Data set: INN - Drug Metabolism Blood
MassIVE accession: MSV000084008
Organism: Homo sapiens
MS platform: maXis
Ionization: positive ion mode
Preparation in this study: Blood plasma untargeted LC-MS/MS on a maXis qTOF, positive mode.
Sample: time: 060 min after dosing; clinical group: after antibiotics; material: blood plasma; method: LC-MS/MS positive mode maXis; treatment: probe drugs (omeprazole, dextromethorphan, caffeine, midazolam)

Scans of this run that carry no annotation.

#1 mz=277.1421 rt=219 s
277.141 100
277.173 13
276.129 3

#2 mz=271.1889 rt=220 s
271.191 100
240.226 4
256.260 4
234.155 3
230.164 2
212.236 2

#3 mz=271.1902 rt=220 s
271.188 100
195.151 11
208.932 10
256.263 10
95.086 8
120.991 6
253.187 6
249.096 3

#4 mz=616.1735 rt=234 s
616.182 100
540.004 25
557.162 22
274.933 17
167.943 17
285.831 15
291.170 15
331.953 14
326.937 13
475.996 13
281.249 13
550.768 13
380.276 12
594.988 12
248.916 11
535.760 11
220.936 11
296.992 10
393.979 10
473.995 10
597.271 10
394.872 10
457.967 10
500.147 10
614.352 10
376.881 10
558.163 10
216.999 9
455.983 9
556.173 9
226.917 9
488.984 9
498.166 9
227.928 8
261.951 8
554.725 8

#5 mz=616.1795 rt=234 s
616.175 100
498.145 12
614.188 9
557.165 7
540.000 7
455.987 6
149.134 6
592.209 6
198.963 5
274.923 5
327.954 5
384.183 5
299.236 5
224.029 4
481.774 4
563.823 4
191.179 4
365.967 4
406.215 4
585.119 4
457.987 4
592.700 4
329.764 4
288.933 4
374.021 4
456.717 4
269.941 3
299.137 3
497.135 3
499.151 3
575.218 3
247.930 3
332.957 3
439.317 3
560.177 3
500.144 3

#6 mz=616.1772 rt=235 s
616.176 100
557.154 14
614.173 14
498.148 9
558.178 7
543.153 7
316.940 6
350.872 6
539.995 5
551.100 5
346.865 4
575.999 4
80.980 4
176.068 4
558.135 4
571.166 4
561.990 4
129.071 4
439.942 4
214.928 3
235.092 3
329.952 3
543.330 3
543.786 3
476.906 3
275.197 3
409.315 3
449.175 3
586.151 3
167.083 3
177.164 3
429.110 3
534.029 3
521.863 3
115.957 3
349.652 3

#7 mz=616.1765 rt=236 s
616.174 100
558.170 9
557.155 9
614.178 8
279.835 5
311.950 5
437.280 4
393.976 4
499.152 4
272.278 4
498.151 4
275.271 4
299.140 3
456.834 3
344.835 3
475.989 3
506.088 3
232.919 3
333.963 3
444.289 3
497.144 3
556.039 3
413.971 3
469.108 3
331.917 3
591.971 3
329.956 2
277.163 2
384.126 2
479.230 2
213.010 2
290.018 2
377.234 2
476.243 2
245.942 2
602.448 2

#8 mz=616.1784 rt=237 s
616.176 100
557.165 21
614.177 15
555.178 9
498.158 8
558.188 7
557.232 5
500.500 5
255.210 4
558.823 4
272.943 4
240.912 4
311.946 4
614.391 4
274.882 4
229.034 4
258.987 4
83.021 4
389.296 4
500.232 4
367.279 4
614.007 4
435.993 3
560.186 3
267.936 3
454.190 3
474.217 3
557.001 3
562.247 3
614.330 3
263.944 3
448.182 3
555.118 3
223.162 3
367.037 3
387.024 3

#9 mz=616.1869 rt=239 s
616.182 100
557.167 13
498.144 11
540.003 10
245.936 8
413.977 8
349.969 7
480.209 6
614.179 6
155.095 5
477.998 5
292.920 5
414.947 5
331.955 5
232.873 4
289.943 4
299.135 4
360.824 4
266.916 4
418.266 4
267.939 4
308.944 4
353.959 4
574.891 4
597.004 4
228.912 4
290.927 4
512.924 4
208.971 4
497.150 4
601.316 4
224.940 3
279.108 3
332.920 3
512.897 3
524.581 3

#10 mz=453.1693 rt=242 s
453.171 100
95.084 11
135.009 11
230.932 11
348.893 11
262.227 11
169.050 9
420.897 9
369.012 8
188.999 8
311.265 7
355.927 7
399.086 7
410.960 7
447.104 6
315.109 6
431.018 6
334.992 5
385.199 5
256.774 5

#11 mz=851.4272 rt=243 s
437.197 100
805.315 25
831.305 18
438.203 17
336.218 14
265.164 13
477.803 11
235.133 11
256.165 11
530.284 10
256.910 9
284.123 9
242.830 9
453.121 9
90.974 9
603.870 9
757.051 9
758.462 9
377.799 8
524.633 8
718.647 8
747.998 8
181.095 8
378.177 8
848.316 8
613.867 8
811.973 8
649.906 7
701.314 7
270.063 7
815.889 7
746.928 6
329.171 6
354.984 6
816.146 6
195.114 6

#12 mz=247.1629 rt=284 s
124.086 100
165.113 11
163.002 10
206.134 10
205.037 10
123.111 10
212.142 10
125.085 8
194.867 7
235.897 7
126.108 5

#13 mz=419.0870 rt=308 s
419.087 100
326.030 28
108.043 18
295.195 16
359.833 12
315.303 11
344.307 10
398.222 9
302.807 8
366.279 8
341.069 8
224.093 8
347.276 8
184.888 7
250.870 7
133.930 7
305.102 7
243.211 6
298.273 6
386.319 6
417.321 6
375.320 5
365.326 4

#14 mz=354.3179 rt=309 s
331.305 100
332.308 57
329.166 39
185.013 23
354.321 20
183.018 18
89.045 15
314.292 14
99.063 13
335.268 13
312.147 13
313.293 13
174.984 12
203.020 12
295.289 12
331.156 12
75.025 11
156.980 11
205.169 11
296.288 11
143.089 11
113.077 10
187.013 10
239.054 10
330.149 10
113.027 9
117.069 9
310.831 9
331.264 9
201.024 9
233.203 9
338.338 9
94.035 9
111.117 9
349.332 9
120.049 8

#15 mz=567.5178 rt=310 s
567.518 100
565.567 33
551.485 21
299.306 20
529.297 20
311.288 14
473.773 14
550.519 14
109.098 13
133.985 13
390.753 13
511.250 13
240.105 12
427.270 12
194.062 12
294.993 12
459.389 12
352.808 12
357.284 11
373.196 11
482.256 11
159.186 11
565.381 11
209.009 10
477.709 10
315.229 10
521.313 10
542.019 10
282.282 9
283.266 9
485.032 9
185.014 8
423.726 8
564.478 8
176.038 8
310.307 8

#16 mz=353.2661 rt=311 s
353.271 100
331.306 65
185.013 22
117.073 17
311.152 17
295.276 13
313.276 13
195.067 12
153.024 9
147.081 8
241.081 8
331.148 8
332.303 8
87.079 7
313.148 7
171.121 7
333.232 7
335.300 7
351.240 7
97.863 6
199.027 6
203.150 6
303.304 5
83.079 5
129.051 5
191.010 5
311.196 5
173.012 5
335.695 4
199.006 4
229.203 4
346.948 4
187.154 4
314.153 4
338.336 4
249.063 4

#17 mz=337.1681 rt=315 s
337.170 100
184.991 37
199.003 34
185.010 33
191.003 32
189.011 29
170.994 27
253.078 23
335.151 21
199.030 18
156.983 17
227.063 17
163.013 15
199.991 14
169.016 14
221.085 14
187.006 13
203.025 13
217.052 13
278.190 13
183.025 12
225.044 12
111.114 11
181.021 11
155.974 10
164.991 10
174.991 10
197.046 10
213.016 10
246.025 10
205.029 9
233.083 9
225.094 9
229.022 9
251.126 9
219.068 8

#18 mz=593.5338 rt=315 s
593.534 100
575.520 21
341.251 16
323.249 16
123.115 10
591.328 10
557.022 9
577.539 9
314.770 8
284.299 8
324.188 8
179.188 7
477.162 7
443.366 7
152.079 7
515.160 7
131.092 7
203.056 7
337.162 7
367.196 7
374.193 7
219.213 6
474.335 6
333.155 6
421.357 6
561.208 6
163.144 6
180.185 6
574.696 6
550.290 6
218.145 6
325.242 6
304.913 5
404.028 5
147.090 5
313.079 5

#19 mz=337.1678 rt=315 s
337.168 100
185.010 29
195.066 17
225.043 16
267.087 16
217.043 15
251.003 14
239.052 14
199.007 13
321.337 13
257.069 13
169.020 12
189.000 12
197.017 12
154.996 12
172.994 12
195.046 11
266.926 11
174.993 10
181.053 10
241.070 8
205.053 8
299.186 8
237.104 8
211.025 8
192.046 8
292.841 8
183.048 7
210.088 7
224.026 7
253.070 7
335.266 7
168.977 7
181.032 7
200.038 7
213.016 7

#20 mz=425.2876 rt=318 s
425.290 100
378.344 22
405.331 19
185.891 16
423.261 13
377.347 13
405.375 13
137.057 12
242.836 12
177.167 11
296.992 11
124.083 10
151.114 10
277.294 10
290.043 10
407.375 10
173.966 8
406.055 8
375.361 7
299.109 7
215.022 7
361.826 5

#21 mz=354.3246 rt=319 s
331.305 100
313.297 49
354.326 47
332.307 41
77.005 24
131.087 21
113.077 19
336.324 16
147.086 14
205.200 14
314.296 13
83.084 12
111.062 12
301.284 12
319.294 12
117.071 11
251.129 11
99.120 10
243.219 10
115.965 9
121.070 9
109.100 9
182.050 8
263.230 8
295.286 8
116.074 8
310.348 8
85.098 8
97.097 8
317.280 8
349.303 8
123.122 8
165.089 8
165.127 8
185.015 8
191.186 8

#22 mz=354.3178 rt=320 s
331.303 100
313.293 38
354.322 36
131.089 25
314.301 21
103.057 14
349.313 13
127.098 13
115.058 12
226.207 12
210.240 12
178.087 11
195.159 11
207.169 11
129.072 10
301.287 10
282.122 10
299.120 10
332.310 10
336.295 10
117.072 9
163.114 9
350.332 9
331.922 9
352.212 9
309.275 9
95.017 8
209.828 7
273.827 7
115.962 7
315.304 6

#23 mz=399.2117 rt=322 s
399.210 100
377.273 16
337.797 15
377.999 13
357.993 13
304.833 12
368.000 12
355.811 12
326.983 11
172.121 11
387.990 11
315.809 10
385.930 10
387.008 9
167.073 9
281.897 9
368.771 8
329.197 8
298.947 8
177.986 7
275.183 7
369.001 7
375.316 6
348.068 6
397.260 5
376.992 4

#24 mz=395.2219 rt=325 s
367.201 100
349.186 48
174.990 43
369.201 41
331.177 41
173.013 32
372.207 29
313.175 28
368.201 22
171.992 20
191.021 19
283.112 18
170.996 16
271.116 16
155.014 16
333.173 15
199.031 14
195.065 13
209.084 13
332.181 12
189.000 11
211.081 11
141.011 10
110.972 10
314.175 10
169.032 10
127.996 9
176.989 9
393.230 9
197.087 8
340.174 8
186.990 8
181.057 8
193.017 8
201.018 8
231.078 8

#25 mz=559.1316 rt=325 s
559.133 100
301.213 37
557.379 9
302.210 7
525.312 7
225.060 5
339.252 5
517.787 4
156.941 4
281.173 4
357.066 4
543.385 4
355.190 4
278.078 3
374.101 3
520.428 3
101.069 3
227.024 3
281.054 3
500.120 3
139.111 3
373.091 3
470.297 3
185.013 3
324.809 3
355.077 3
537.309 3
247.165 3
270.980 3
337.233 3
409.726 3
191.868 3
275.123 3
359.150 3
359.062 3
403.007 3

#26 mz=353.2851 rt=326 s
331.305 100
332.302 29
95.013 22
314.290 18
351.191 17
349.190 16
157.020 16
313.290 16
333.179 16
131.091 12
333.309 12
186.999 11
349.316 11
113.076 10
283.799 10
347.187 10
127.094 10
163.117 10
291.281 9
313.160 9
199.959 9
175.121 9
181.052 9
231.053 9
241.076 8
199.160 8
175.150 7
163.017 7
295.284 7
173.012 7
296.305 7
331.198 7
331.245 7
189.022 7
190.998 7
322.253 7

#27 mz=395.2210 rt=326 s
367.195 100
349.187 81
173.013 39
350.192 38
313.167 38
333.176 33
331.178 31
158.994 28
314.169 26
170.996 25
369.193 24
167.036 23
332.183 21
175.006 19
181.050 19
315.169 19
351.180 18
209.087 17
354.196 17
243.088 17
195.068 16
189.009 16
229.075 16
86.091 15
124.065 14
184.985 13
259.078 13
374.196 12
162.912 12
390.234 11
133.108 11
191.042 11
372.200 11
162.988 10
210.886 10
395.218 10

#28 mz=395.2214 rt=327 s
367.195 100
331.183 61
332.181 44
372.208 41
158.996 40
313.171 40
349.189 34
369.199 33
374.203 31
199.027 29
174.987 28
170.994 28
217.030 25
373.209 24
351.189 21
195.047 20
333.175 20
371.150 19
222.193 16
175.010 15
393.307 15
282.277 15
243.070 14
316.179 14
354.196 14
315.163 14
145.016 13
145.969 13
173.009 13
254.122 13
271.131 13
181.034 12
187.024 12
207.033 12
257.090 12
368.203 12

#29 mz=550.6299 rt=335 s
550.638 100
381.295 14
548.481 14
503.140 13
286.819 11
504.414 10
511.330 10
277.072 9
547.279 9
547.382 9
295.961 9
80.949 9
513.154 9
314.984 8
298.337 7
507.304 7
509.286 7
341.317 7
389.977 7
142.939 7
292.090 7
486.112 7
529.418 6
161.022 6
335.119 6
342.322 6
388.776 6
485.073 6
547.438 6
469.747 5
428.121 5
481.151 5
373.311 5
389.053 5
193.038 5
548.306 5

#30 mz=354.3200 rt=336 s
331.304 100
354.321 38
313.292 37
115.060 16
332.323 15
147.080 13
332.296 13
315.287 10
330.175 9
127.097 9
95.013 8
131.093 8
163.113 7
186.986 7
107.053 7
240.981 7
253.233 7
285.257 7
227.185 7
295.286 7
197.866 6
99.063 6
129.073 6
258.862 6
314.291 6
331.098 6
111.003 6
239.221 5
77.006 5
111.112 5
352.194 5
338.256 4
181.090 3
